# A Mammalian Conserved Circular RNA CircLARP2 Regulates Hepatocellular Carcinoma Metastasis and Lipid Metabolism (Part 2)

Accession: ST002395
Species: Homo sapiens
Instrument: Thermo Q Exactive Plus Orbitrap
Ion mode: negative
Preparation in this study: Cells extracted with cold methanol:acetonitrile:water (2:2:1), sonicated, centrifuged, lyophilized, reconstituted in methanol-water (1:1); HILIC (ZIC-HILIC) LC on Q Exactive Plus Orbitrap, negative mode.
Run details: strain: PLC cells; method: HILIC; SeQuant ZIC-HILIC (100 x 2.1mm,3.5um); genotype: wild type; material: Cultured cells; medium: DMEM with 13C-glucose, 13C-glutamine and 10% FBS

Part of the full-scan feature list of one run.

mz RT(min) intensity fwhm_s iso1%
288.936 13.78 1.1e7 2 13
390.874 13.78 4.1e6 3 -
418.894 13.78 1.8e6 2 19
392.869 13.78 1.4e6 4 13
470.817 13.78 1.3e6 2 21
174.956 13.78 7.6e7 3 4
322.887 13.78 1.3e7 3 -
160.977 13.78 9.8e6 3 4
189.008 13.78 7.7e6 3 6
242.943 13.78 6.8e6 5 5
324.882 13.78 4.9e6 3 7
452.845 13.78 4.6e6 2 11
520.832 13.78 3.5e6 3 13
146.961 13.78 2.5e6 4 -
308.906 13.78 2.3e6 4 -
588.820 13.78 2.2e6 3 17
310.931 13.78 2.1e6 7 -
278.897 13.78 1.8e6 3 -
178.949 13.78 1.8e6 3 -
276.881 13.78 1.5e6 3 -
508.876 13.78 1.5e6 4 9
582.803 13.78 1.4e6 2 17
323.883 13.78 1.4e6 2 22
304.914 13.78 4.3e7 3 6
650.790 13.78 1.6e6 2 18
564.830 13.78 1.6e6 2 11
434.872 13.79 8.1e6 2 8
372.901 13.79 5.8e6 3 7
502.859 13.79 5.1e6 2 9
440.889 13.79 4.2e6 4 9
570.847 13.79 3.2e6 3 9
319.889 13.79 1.7e6 3 -
632.817 13.79 1.6e6 2 15
378.918 13.82 1.4e6 8 8
180.973 13.84 1.5e6 4 -
164.927 13.87 1.9e6 8 -
191.946 13.87 1.2e6 6 -
146.966 13.87 1.3e6 3 -
116.928 13.90 2.2e7 5 -
134.895 13.90 3.0e6 6 -
117.929 13.90 2.4e6 5 8
199.851 13.90 1.9e6 2 -
200.859 13.91 3.8e6 2 -
144.923 13.92 1.7e6 6 -
246.075 13.92 1.3e6 3 22
114.934 13.92 1.2e6 5 -
134.865 13.93 6.9e6 7 -
136.863 13.93 2.1e6 9 -
192.993 13.93 1.8e6 8 6
150.983 13.93 1.6e6 12 -
238.077 13.94 2.6e6 3 24
132.868 13.94 7.2e6 9 -
178.978 13.98 6.7e6 17 4
127.870 14.02 5.2e6 36 -
211.918 14.02 1.9e6 12 -
206.973 14.02 1.7e6 27 -
221.947 14.05 5.9e6 14 4
249.978 14.06 5.4e6 15 7
239.949 14.06 1.6e6 13 -
239.903 14.06 1.5e6 47 -
125.873 14.07 8.6e6 36 2
145.931 14.10 6.5e6 32 2
135.902 14.10 2.7e6 27 -
225.897 14.14 2.9e6 37 -
217.865 14.14 2.2e6 41 -
352.854 14.17 2.2e6 30 -
197.902 14.17 1.8e6 34 -
215.868 14.18 3.4e6 42 -
207.837 14.18 4.8e6 43 -
235.926 14.19 7.5e6 49 -
207.931 14.19 5.9e6 45 -
209.834 14.37 1.6e6 40 -
205.840 14.37 4.8e6 43 -
163.847 14.37 1.6e6 43 -
161.850 14.37 1.6e6 36 -
